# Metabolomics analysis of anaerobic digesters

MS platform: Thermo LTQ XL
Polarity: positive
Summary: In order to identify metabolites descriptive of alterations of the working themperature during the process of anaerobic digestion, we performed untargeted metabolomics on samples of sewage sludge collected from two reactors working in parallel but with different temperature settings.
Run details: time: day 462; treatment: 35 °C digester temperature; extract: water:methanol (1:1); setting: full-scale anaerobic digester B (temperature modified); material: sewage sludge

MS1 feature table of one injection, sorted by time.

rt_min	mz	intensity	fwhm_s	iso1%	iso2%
19.56	164.094	8.3e3	6	-	-
19.56	164.125	8.2e3	15	-	-
19.57	217.049	8.1e3	39	-	-
19.59	124.095	8.0e3	4	-	-
19.59	158.153	7.8e3	13	-	-
19.62	286.098	1.1e4	8	-	-
19.62	138.938	1.1e4	15	-	-
19.62	302.305	8.1e3	12	-	-
19.63	165.109	2.8e5	7	-	-
19.63	158.996	8.4e4	16	-	-
19.63	507.328	8.0e3	13	-	-
19.65	81.988	2.1e4	6	-	-
19.68	140.001	2.1e5	16	4	-
19.68	178.125	2.5e4	17	-	-
19.68	114.091	1.6e4	17	-	-
19.68	112.896	1.6e4	17	-	-
19.68	195.122	9.5e3	13	-	-
19.68	330.337	9.2e3	9	-	-
19.68	241.528	9.0e3	10	-	-
19.69	164.106	6.2e4	13	-	-
19.71	118.086	2.4e4	44	-	-
19.72	164.171	1.9e4	20	-	-
19.72	67.028	7.7e3	9	-	-
19.74	165.109	2.6e5	5	-	-
19.75	164.106	5.1e4	5	-	-
19.77	164.122	1.2e4	7	-	-
19.77	61.047	8.4e3	5	-	-
19.78	81.044	9.2e3	31	-	-
19.78	305.087	8.7e3	8	-	-
19.80	81.987	2.5e4	23	-	-
19.80	286.123	9.6e3	6	-	-
19.81	165.109	3.1e5	7	-	-
19.81	151.096	1.0e4	37	-	-
19.83	325.073	2.4e4	5	-	-
19.83	131.162	1.2e4	55	-	-
19.83	155.154	9.7e3	27	-	-
19.86	158.996	7.2e4	64	-	-
19.86	449.216	9.9e3	13	-	-
19.86	182.947	8.9e3	17	-	-
19.87	158.154	9.2e3	7	-	-
19.89	288.117	1.3e4	25	-	-
19.89	168.122	8.7e3	4	-	-
19.90	358.367	1.0e4	12	-	-
19.92	164.106	5.3e4	8	-	-
19.92	117.113	8.0e3	13	-	-
19.93	146.094	2.2e4	32	-	-
19.93	80.993	9.6e3	33	-	-
19.95	164.106	8.4e4	10	-	-
19.95	326.067	1.5e4	26	-	-
19.95	217.049	1.0e4	6	-	-
19.95	200.018	9.9e3	20	-	-
19.95	138.938	9.8e3	13	-	-
19.96	166.112	1.8e4	43	-	-
19.96	288.117	1.6e4	10	-	-
19.96	77.071	1.3e4	30	-	-
19.98	167.110	1.2e4	24	-	-
19.98	83.060	7.5e3	13	-	-
19.99	146.094	1.8e4	4	-	-
19.99	164.140	1.5e4	16	-	-
19.99	546.399	8.8e3	13	-	-
19.99	309.098	8.3e3	12	-	-
20.01	88.075	9.4e4	28	-	-
20.01	183.047	2.2e4	10	-	-
20.01	325.069	1.1e4	12	-	-
20.01	354.941	1.1e4	23	-	-
20.01	306.264	9.9e3	46	-	-
20.02	414.323	1.3e4	9	-	-
20.02	98.975	1.2e4	30	-	-
20.04	502.372	1.4e4	12	-	-
20.05	81.987	3.1e4	13	-	-
20.05	286.121	2.2e4	46	-	-
20.05	104.992	1.4e4	43	-	-
20.05	338.967	1.2e4	23	-	-
20.07	165.109	3.0e5	14	-	-
20.07	192.141	6.1e4	143	-	-
20.07	286.106	2.2e4	28	-	-
20.07	105.042	1.5e4	24	-	-
20.07	507.327	1.0e4	20	-	-
20.07	200.027	9.0e3	10	-	-
20.07	449.217	7.6e3	22	-	-
20.08	268.096	2.0e4	9	-	-
20.10	59.061	1.6e4	12	-	-
20.11	164.105	4.3e4	3	-	-
20.11	286.107	1.6e4	18	-	-
20.11	193.143	8.9e3	17	-	-
20.11	406.202	8.7e3	22	-	-
20.11	61.047	8.2e3	11	-	-
20.13	105.042	1.2e4	51	-	-
20.13	96.921	8.9e3	24	-	-
20.13	158.985	8.9e3	20	-	-
20.14	164.114	6.7e4	11	-	-
20.14	114.091	1.1e4	6	-	-
20.14	199.180	1.0e4	62	-	-
20.16	140.001	1.7e5	5	-	-
20.17	60.057	1.0e4	20	-	-
20.17	241.049	1.0e4	38	-	-
20.17	183.975	8.7e3	8	-	-
20.20	184.045	7.9e3	19	-	-
20.22	287.117	1.5e5	140	-	-
20.22	164.117	2.3e4	7	-	-
20.22	325.072	2.0e4	12	-	-
20.22	212.086	1.1e4	35	-	-
20.23	165.109	3.2e5	9	-	-
20.23	158.986	8.8e3	23	-	-
20.25	140.001	2.0e5	61	-	-
20.25	289.112	1.1e4	69	-	-
20.26	302.305	1.4e4	6	-	-
20.26	158.153	7.8e3	9	-	-
20.28	309.097	8.2e3	20	-	-
20.28	411.321	8.1e3	8	-	-
20.31	98.975	1.0e4	22	-	-
20.32	165.109	3.0e5	5	-	-
20.32	120.966	2.2e4	11	-	-
20.32	138.938	8.0e3	24	-	-
20.34	166.966	1.1e4	19	-	-
20.34	218.996	1.1e4	18	-	-
20.35	267.172	7.5e3	9	-	-
20.37	225.002	7.9e3	32	-	-
20.38	81.988	2.9e4	40	-	-
20.38	166.116	1.0e4	24	-	-
20.40	274.274	9.8e3	31	-	-
20.40	256.939	8.1e3	18	-	-
20.40	523.301	7.8e3	13	-	-
20.43	338.968	8.8e3	19	-	-
20.44	286.122	2.0e4	15	-	-
20.44	166.114	1.9e4	18	-	-
20.44	286.108	1.9e4	7	-	-
20.44	326.067	1.7e4	23	-	-
20.44	167.110	1.0e4	29	-	-
20.44	199.180	9.8e3	18	-	-
20.44	109.076	7.5e3	12	-	-
20.46	64.015	3.7e5	12	2	-
20.46	136.940	3.9e4	94	-	-
20.46	98.975	8.9e3	6	-	-
20.46	164.092	8.3e3	8	-	-
20.47	243.288	7.7e3	5	-	-
20.49	74.096	1.3e5	114	-	-
20.49	180.950	7.7e3	9	-	-
20.50	146.093	1.7e4	8	-	-
20.50	81.044	1.1e4	10	-	-
20.50	155.154	1.1e4	5	-	-
20.50	372.348	7.7e3	14	-	-
20.52	104.992	1.3e4	23	-	-
20.52	164.123	1.2e4	31	-	-
20.53	165.109	3.1e5	7	-	-
20.53	124.086	1.2e4	24	-	-
20.55	288.117	1.5e4	22	-	-
20.56	139.991	7.9e3	24	-	-
20.58	88.075	1.0e5	51	-	-
20.59	164.104	3.7e4	6	-	-
20.61	364.091	2.7e4	138	-	-
20.61	146.094	1.9e4	22	-	-
20.61	268.102	1.7e4	31	-	-
20.61	286.098	7.7e3	24	-	-
20.62	120.966	2.3e4	6	-	-
20.62	382.028	9.6e3	14	-	-
20.64	288.118	1.5e4	5	-	-
20.65	117.113	8.7e3	13	-	-
20.65	411.322	7.7e3	4	-	-
20.67	64.015	3.3e5	7	-	-
20.67	104.107	9.1e3	13	-	-
20.67	267.172	8.0e3	14	-	-
20.68	165.109	3.2e5	10	-	-
20.68	120.966	2.9e4	84	-	-
20.70	105.042	1.1e4	25	-	-
20.71	178.125	3.0e4	44	-	-
20.71	164.080	1.9e4	21	-	-
20.73	268.097	1.8e4	18	-	-
20.73	243.287	9.7e3	32	-	-
20.74	83.060	1.1e4	61	-	-
20.76	286.107	2.7e4	8	-	-
20.76	105.042	1.3e4	20	-	-
20.76	96.921	8.8e3	35	-	-
20.76	406.202	8.4e3	40	-	-
20.77	164.140	1.9e4	10	-	-
20.77	124.086	1.1e4	53	-	-
20.79	64.015	3.7e5	7	-	-
20.80	164.125	1.0e4	13	-	-
20.82	130.159	1.4e5	87	-	-
20.83	164.096	1.4e4	5	-	-
20.83	267.172	7.5e3	11	-	-
20.85	165.109	3.3e5	23	-	-
20.88	164.106	8.1e4	14	-	-
20.88	288.117	1.2e4	27	-	-
20.89	114.091	1.7e4	22	-	-
20.89	330.336	8.6e3	10	-	-
20.91	120.966	2.0e4	8	-	-
20.91	164.127	8.8e3	19	-	-
20.94	207.159	9.6e3	31	-	-
20.95	199.180	1.2e4	35	-	-
20.95	306.263	9.8e3	9	-	-
20.95	59.047	8.1e3	53	-	-
20.98	112.895	1.7e4	14	-	-
21.00	124.094	2.0e4	20	-	-
21.00	326.066	1.5e4	21	-	-
21.00	98.975	9.8e3	26	-	-
21.01	64.015	3.2e5	9	-	-
21.01	180.950	8.4e3	5	-	-
21.03	286.102	8.5e3	12	-	-
21.04	305.087	9.2e3	8	-	-
21.04	163.132	8.5e3	10	-	-
21.06	81.044	9.0e3	23	-	-
21.12	105.042	1.1e4	18	-	-
21.12	309.098	8.8e3	9	-	-
21.15	287.117	1.5e5	96	-	-
21.15	158.996	4.9e4	5	-	-
21.15	81.988	2.6e4	13	-	-
21.15	356.352	8.3e3	12	-	-
21.15	306.263	7.8e3	14	-	-
21.16	286.107	1.6e4	5	-	-
21.16	166.112	1.5e4	8	-	-
21.16	458.349	9.3e3	14	-	-
21.18	60.044	9.9e3	15	-	-
21.18	164.125	8.9e3	16	-	-
21.19	104.107	1.2e4	31	-	-
21.21	105.042	1.1e4	16	-	-
21.21	180.950	8.6e3	7	-	-
21.21	114.091	8.2e3	6	-	-
21.21	193.143	7.9e3	15	-	-
21.22	463.301	1.4e4	12	-	-
21.24	164.106	8.4e4	7	-	-
21.25	165.109	3.5e5	13	-	-
21.25	325.073	2.4e4	49	-	-
21.25	164.171	1.9e4	81	-	-
21.25	150.094	1.6e4	10	-	-
21.25	609.175	9.1e3	5	-	-
21.27	164.049	1.9e4	241	-	-
21.27	164.141	8.5e3	5	-	-
21.27	194.642	8.1e3	130	-	-
21.28	288.117	1.3e4	36	-	-
21.30	112.895	1.7e4	28	-	-
21.30	151.096	9.3e3	11	-	-
21.30	286.098	9.1e3	14	-	-
21.30	286.101	7.8e3	10	-	-
21.31	114.091	1.7e4	15	-	-
21.31	164.080	8.4e3	11	-	-
21.33	64.015	3.5e5	9	-	-
21.33	140.001	1.5e5	16	-	-
21.34	114.893	8.5e3	26	-	-
21.37	81.988	2.6e4	17	-	-
21.37	241.049	1.0e4	50	-	-
21.39	164.104	3.5e4	23	-	-
21.39	382.028	8.8e3	14	-	-
21.40	164.079	1.7e4	11	-	-
21.42	146.093	2.0e4	32	-	-
21.42	523.302	1.0e4	15	-	-
21.43	165.109	3.2e5	6	-	-
21.43	223.005	8.5e3	20	-	-
21.45	112.896	1.7e4	8	-	-
21.45	80.993	1.0e4	42	-	-
21.46	164.107	1.0e5	17	-	-
21.46	286.107	2.2e4	30	-	-
21.46	325.072	2.1e4	12	-	-
21.46	181.979	8.3e3	4	-	-
21.46	81.044	7.5e3	30	-	-
21.48	117.113	1.1e4	34	-	-
21.48	199.180	9.5e3	13	-	-
21.48	218.996	9.3e3	10	-	-
21.48	66.149	8.3e3	63	-	-
21.49	268.103	1.6e4	61	-	-
21.49	151.096	8.7e3	20	-	-
21.49	260.044	7.8e3	16	-	-
21.51	105.042	1.5e4	14	-	-
21.54	391.284	1.1e4	39	-	-
21.54	65.019	9.4e3	14	-	-
21.54	261.131	7.7e3	9	-	-
21.55	411.321	1.1e4	37	-	-
21.57	166.106	2.0e5	140	-	-
21.57	192.141	5.7e4	59	-	-
21.57	268.097	2.5e4	14	-	-
21.57	502.373	1.3e4	10	-	-
21.57	523.301	8.3e3	7	-	-
21.58	114.091	1.4e4	31	-	-
21.58	406.202	1.0e4	35	-	-
21.58	182.031	8.8e3	8	-	-
21.58	223.006	8.6e3	9	-	-
21.60	64.015	3.1e5	8	-	-
21.60	140.001	1.4e5	40	-	-
21.61	165.109	3.6e5	15	-	-
21.61	164.171	1.8e4	23	-	-
21.61	146.099	1.4e4	15	-	-
21.63	81.988	2.5e4	45	-	-
21.63	358.368	1.1e4	34	-	-
21.63	289.113	1.0e4	56	-	-
21.64	325.073	2.1e4	45	-	-
21.64	288.117	1.3e4	22	-	-
21.69	326.068	1.4e4	17	-	-
21.70	131.162	1.0e4	38	-	-
21.70	325.068	9.2e3	9	-	-
21.72	60.044	3.6e5	6	-	-
21.72	164.107	1.1e5	11	-	-
21.72	286.120	2.6e4	24	-	-
21.72	455.347	1.7e4	4	-	-
21.73	64.015	3.1e5	8	-	-
21.73	112.895	1.9e4	17	-	-
21.75	326.065	1.8e4	7	-	-
21.76	164.129	8.1e3	12	-	-
21.78	267.172	9.9e3	19	-	-
21.79	309.098	8.5e3	50	-	-
21.81	124.095	1.6e4	5	-	-
21.82	204.141	1.5e4	58	-	-
21.82	212.086	1.4e4	23	-	-
21.82	105.042	1.1e4	12	-	-
21.82	384.083	9.6e3	9	-	-
21.84	164.125	1.2e4	35	-	-
21.87	165.109	3.4e5	11	-	-
21.87	286.106	2.2e4	19	-	-
21.87	455.348	1.2e4	35	-	-
21.87	286.129	1.0e4	11	-	-
21.87	305.087	9.4e3	21	-	-
21.88	114.091	1.7e4	22	-	-
21.90	64.015	2.9e5	5	-	-
21.90	112.895	1.5e4	23	-	-
21.91	206.992	1.9e4	66	-	-
21.91	155.154	8.0e3	21	-	-
21.91	207.159	7.9e3	32	-	-
21.96	289.112	8.1e3	18	-	-
21.99	165.109	3.5e5	10	-	-
22.00	223.005	8.2e3	14	-	-
22.00	415.324	8.0e3	6	-	-
22.03	104.107	8.6e3	11	-	-
22.03	330.336	8.5e3	32	-	-
22.05	164.106	8.1e4	7	-	-
22.05	146.094	2.0e4	23	-	-
22.05	120.966	1.4e4	7	-	-
22.05	204.016	8.6e3	13	-	-
22.08	164.132	8.0e3	5	-	-
22.09	242.087	1.6e4	28	-	-
22.11	164.140	1.9e4	9	-	-
22.11	105.042	1.2e4	7	-	-
22.14	112.895	2.1e4	21	-	-
22.16	269.100	1.0e4	11	-	-
22.16	289.113	9.4e3	45	-	-
22.17	200.023	3.3e5	51	-	-
22.17	130.159	1.3e5	110	7	-
22.17	286.106	2.2e4	14	-	-
22.17	288.117	1.7e4	7	-	-
22.17	316.986	8.1e3	13	-	-
22.17	56.049	7.9e3	11	-	-
22.18	114.892	1.1e4	21	-	-
22.20	146.093	1.8e4	15	-	-
22.20	81.044	9.5e3	25	-	-
22.23	609.176	1.0e4	47	-	-
22.25	165.109	3.5e5	8	-	-
22.26	60.063	3.2e4	14	-	-
22.27	140.001	1.0e5	45	-	-
22.27	170.128	2.0e4	176	-	-
22.29	64.015	3.0e5	20	-	-
22.29	164.094	1.4e4	14	-	-
22.29	96.921	9.5e3	19	-	-
22.29	104.107	9.3e3	60	-	-
22.32	146.095	1.4e4	5	-	-
22.35	117.113	1.2e4	18	-	-
22.37	286.108	1.8e4	17	-	-
22.37	105.042	1.1e4	28	-	-
22.38	164.140	1.6e4	7	-	-
22.38	164.127	1.0e4	43	-	-
22.40	112.896	1.7e4	4	-	-
22.41	286.118	5.4e4	4	-	-
22.41	325.073	2.5e4	26	-	-
22.41	82.970	1.3e4	16	-	-
22.41	269.101	1.1e4	13	-	-
22.41	378.321	1.1e4	14	-	-
22.41	222.163	9.8e3	13	-	-
22.41	66.149	8.9e3	123	-	-
22.41	139.992	8.7e3	15	-	-
22.42	146.099	1.3e4	34	-	-
22.44	268.103	1.7e4	22	-	-
22.44	114.091	1.5e4	11	-	-
22.44	286.102	8.0e3	22	-	-
22.46	101.071	7.1e4	172	-	-
22.46	151.096	8.7e3	15	-	-
22.47	123.091	3.7e5	12	-	-
22.47	287.117	1.4e5	75	-	-
22.47	114.091	1.7e4	32	-	-
22.49	164.106	9.0e4	7	-	-
22.50	246.206	4.3e4	184	-	-
22.50	212.086	1.3e4	71	-	-
22.50	150.094	1.3e4	41	-	-
22.53	167.110	1.3e4	21	-	-
22.55	286.106	1.7e4	33	-	-
22.56	302.305	1.1e4	26	-	-
22.58	166.114	2.0e4	39	-	-
22.58	105.042	8.5e3	28	-	-
22.59	104.992	1.0e4	30	-	-
22.59	370.331	8.3e3	17	-	-
22.64	164.103	2.5e4	11	-	-
22.65	164.097	1.3e4	16	-	-
22.65	411.321	1.0e4	38	-	-
22.65	222.163	7.9e3	16	-	-
22.67	114.091	1.7e4	8	-	-
22.68	118.086	5.7e4	31	-	-
22.68	164.105	4.2e4	7	-	-
22.68	482.405	8.4e3	14	-	-
22.70	123.091	3.5e5	12	-	-
22.70	165.109	3.4e5	22	-	-
22.71	74.096	1.0e5	5	-	-
22.71	268.103	1.3e4	5	-	-
22.73	166.106	2.4e5	119	-	-
22.73	164.106	5.4e4	5	-	-
